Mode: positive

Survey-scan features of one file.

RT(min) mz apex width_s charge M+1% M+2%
14.15 340.361 5.1e1 13 - - -
14.15 521.062 3.1e1 4 - - -
14.15 475.414 3.1e1 9 - - -
14.16 429.093 1.1e2 4 - - -
14.16 495.178 9.8e1 15 - - -
14.16 167.057 6.9e1 13 - - -
14.16 501.088 5.6e1 7 1 36 -
14.16 436.393 5.1e1 24 - - -
14.16 298.087 1.2e2 8 - - -
14.16 281.053 1.1e2 6 - - -
14.16 465.132 1.0e2 14 - - -
14.16 186.980 6.9e1 15 - - -
14.16 468.400 5.6e1 3 - - -
14.16 408.370 5.4e1 5 - - -
14.16 498.408 4.8e1 8 - - -
14.17 182.964 1.0e2 17 - - -
14.17 496.172 6.7e1 13 - - -
14.17 464.419 4.6e1 4 - - -
14.17 366.326 4.3e1 4 - - -
14.17 519.052 4.2e1 10 1 39 -
14.17 678.253 3.8e1 7 - - -
14.18 466.427 5.3e1 7 - - -
14.18 464.427 4.6e1 21 - - -
14.19 141.985 7.6e1 20 - - -
14.19 747.568 4.7e1 14 - - -
14.19 335.277 3.8e1 5 - - -
14.20 438.391 1.0e2 20 - - -
14.20 496.428 5.2e1 8 - - -
14.20 426.405 3.7e1 9 - - -
14.20 584.472 3.5e1 6 - - -
14.20 165.989 3.3e1 14 - - -
14.21 408.363 5.9e1 4 - - -
14.21 356.389 5.5e1 9 - - -
14.21 443.334 4.8e1 18 - - -
14.21 628.500 3.7e1 11 - - -
14.21 153.955 3.2e1 11 - - -
14.21 476.424 4.9e1 12 - - -
14.21 158.965 4.2e1 13 - - -
14.21 379.307 3.2e1 14 - - -
14.22 482.411 1.0e2 20 - - -
14.23 452.412 8.8e1 17 - - -
14.23 465.399 6.0e1 6 - - -
14.23 496.419 4.6e1 15 - - -
14.23 703.547 4.5e1 9 - - -
14.23 474.404 3.2e1 17 - - -
14.24 143.962 8.1e1 58 - - -
14.24 571.468 5.6e1 4 - - -
14.24 512.413 4.5e1 4 - - -
14.24 476.431 4.2e1 4 - - -
14.25 335.282 4.4e1 9 - - -
14.25 600.472 3.4e1 9 1 44 -
14.26 661.231 1.0e2 13 1 40 -
14.26 678.254 5.2e1 4 1 35 -
14.26 448.395 3.2e1 14 - - -
14.27 424.376 6.6e1 16 - - -
14.27 464.427 5.9e1 13 - - -
14.27 659.513 5.2e1 11 - - -
14.27 243.884 4.3e1 6 - - -
14.27 453.411 3.2e1 5 - - -
14.28 340.358 3.1e1 7 - - -
14.29 149.955 6.6e1 39 - - -
14.29 466.425 5.8e1 4 - - -
14.29 450.408 5.1e1 24 - - -
14.29 396.335 4.0e1 6 - - -
14.30 498.407 4.9e1 6 - - -
14.31 702.546 7.7e1 20 - - -
14.31 223.992 6.7e1 11 - - -
14.32 484.389 7.1e1 7 - - -
14.32 453.419 3.8e1 4 - - -
14.32 556.450 3.5e1 9 - - -
14.33 423.349 3.4e1 6 - - -
14.34 529.446 4.4e1 14 - - -
14.34 571.458 4.2e1 5 - - -
14.35 408.369 6.1e1 10 - - -
14.35 439.398 4.3e1 10 - - -
14.35 616.474 3.5e1 4 - - -
14.36 452.408 9.8e1 12 - - -
14.36 410.357 7.2e1 14 - - -
14.36 464.421 5.3e1 6 - - -
14.36 380.334 4.1e1 3 - - -
14.36 394.352 3.7e1 3 - - -
14.36 427.380 3.6e1 6 - - -
14.36 335.276 3.6e1 5 - - -
14.36 548.511 3.2e1 11 - - -
14.37 490.437 3.4e1 6 - - -
14.37 153.952 3.2e1 7 - - -
14.38 450.402 5.5e1 3 - - -
14.38 496.430 5.4e1 4 - - -
14.38 584.474 4.6e1 8 - - -
14.39 572.444 5.5e1 13 - - -
14.39 571.470 4.8e1 11 - - -
14.39 394.347 3.3e1 6 - - -
14.40 540.448 4.1e1 10 - - -
14.40 377.327 4.1e1 19 - - -
14.40 703.546 3.6e1 12 - - -
14.41 462.410 4.5e1 50 - - -
14.41 174.960 3.2e1 11 - - -
14.42 243.887 5.7e1 7 - - -
14.42 542.438 4.6e1 10 - - -
14.42 153.958 3.1e1 4 - - -
14.43 427.385 4.6e1 6 - - -
14.43 480.448 4.0e1 6 - - -
14.43 144.982 3.3e1 3 - - -
14.44 556.453 4.3e1 9 - - -
14.44 504.455 3.2e1 6 - - -
14.44 592.581 3.2e1 9 - - -
14.44 463.408 3.1e1 8 - - -
14.45 426.412 3.5e1 3 - - -
14.46 512.414 5.0e1 4 - - -
14.46 490.439 4.4e1 10 - - -
14.46 542.425 3.6e1 5 - - -
14.46 439.396 3.3e1 5 - - -
14.46 479.441 3.3e1 7 - - -
14.46 550.539 3.1e1 8 - - -
14.47 452.403 9.3e1 6 - - -
14.47 466.433 7.4e1 14 - - -
14.47 366.324 5.0e1 13 - - -
14.47 475.407 3.9e1 10 - - -
14.47 492.462 3.8e1 3 - - -
14.47 586.461 3.5e1 5 - - -
14.47 436.389 3.2e1 7 - - -
14.48 113.017 5.5e1 86 - - -
14.48 487.368 4.4e1 7 - - -
14.49 453.416 3.9e1 4 - - -
14.49 438.388 9.3e1 9 - - -
14.49 408.367 6.5e1 16 1 37 -
14.49 243.884 5.8e1 4 - - -
14.49 572.449 4.9e1 5 - - -
14.49 115.966 4.7e1 23 - - -
14.49 421.356 4.7e1 16 - - -
14.49 615.497 4.3e1 4 - - -
14.50 427.390 5.4e1 4 - - -
14.50 504.463 3.9e1 3 - - -
14.50 451.397 3.7e1 9 - - -
14.51 628.493 3.5e1 3 - - -
14.51 394.354 3.1e1 7 - - -
14.52 149.027 4.6e1 6 - - -
14.52 492.458 4.3e1 4 - - -
14.52 476.429 4.3e1 7 - - -
14.52 616.470 3.6e1 8 - - -
14.52 502.430 3.2e1 8 - - -
14.53 702.536 6.7e1 7 - - -
14.54 529.450 5.2e1 5 - - -
14.54 149.025 4.5e1 3 - - -
14.54 450.411 4.4e1 14 - - -
14.54 584.479 4.1e1 6 - - -
14.55 410.355 6.8e1 13 - - -
14.55 141.987 6.0e1 7 - - -
14.55 572.441 5.0e1 4 - - -
14.55 440.430 3.6e1 4 - - -
14.56 452.411 1.0e2 11 - - -
14.56 394.345 3.4e1 7 - - -
14.57 528.418 7.7e1 48 - - -
14.57 464.424 6.0e1 5 - - -
14.57 465.422 3.8e1 2 - - -
14.57 659.516 3.3e1 4 - - -
14.58 529.438 5.1e1 3 - - -
14.58 527.430 5.0e1 3 - - -
14.59 556.459 4.3e1 3 - - -
14.59 571.478 4.2e1 3 - - -
14.59 485.383 4.2e1 10 - - -
14.59 380.337 3.5e1 3 - - -
14.59 716.561 3.4e1 6 - - -
14.59 367.194 3.3e1 6 - - -
14.60 476.423 5.5e1 23 - - -
14.60 487.368 3.7e1 5 - - -
14.60 401.291 3.6e1 4 - - -
14.61 746.563 4.2e1 5 - - -
14.61 530.464 3.8e1 5 - - -
14.61 659.528 3.8e1 3 - - -
14.63 478.429 7.6e1 4 1 51 -
14.63 436.387 3.4e1 4 - - -
14.63 790.595 3.3e1 10 - - -
14.64 702.534 6.5e1 4 - - -
14.64 674.479 5.4e1 7 - - -
14.64 571.469 4.7e1 11 - - -
14.64 284.914 4.7e1 14 - - -
14.64 426.408 3.5e1 6 - - -
14.64 451.407 3.3e1 9 - - -
14.65 528.413 7.0e1 4 - - -
14.65 529.444 5.0e1 3 - - -
14.65 465.414 4.6e1 7 - - -
14.65 479.442 3.7e1 6 - - -
14.65 716.546 3.0e1 3 - - -
14.66 401.287 3.7e1 8 - - -
14.66 531.393 3.1e1 5 - - -
14.66 703.541 3.0e1 3 - - -
14.67 572.453 6.4e1 8 - - -
14.67 518.479 3.4e1 4 - - -
14.67 488.414 3.2e1 7 - - -
14.68 475.415 4.6e1 12 - - -
14.68 524.500 3.7e1 7 - - -
14.68 411.362 3.3e1 3 - - -
14.69 335.280 5.2e1 18 - - -
14.69 144.981 3.5e1 4 - - -
14.69 520.490 3.3e1 5 - - -
14.70 637.309 8.2e1 5 1 31 -
14.70 476.427 6.0e1 3 - - -
14.70 408.365 6.0e1 8 - - -
14.70 396.340 4.9e1 11 - - -
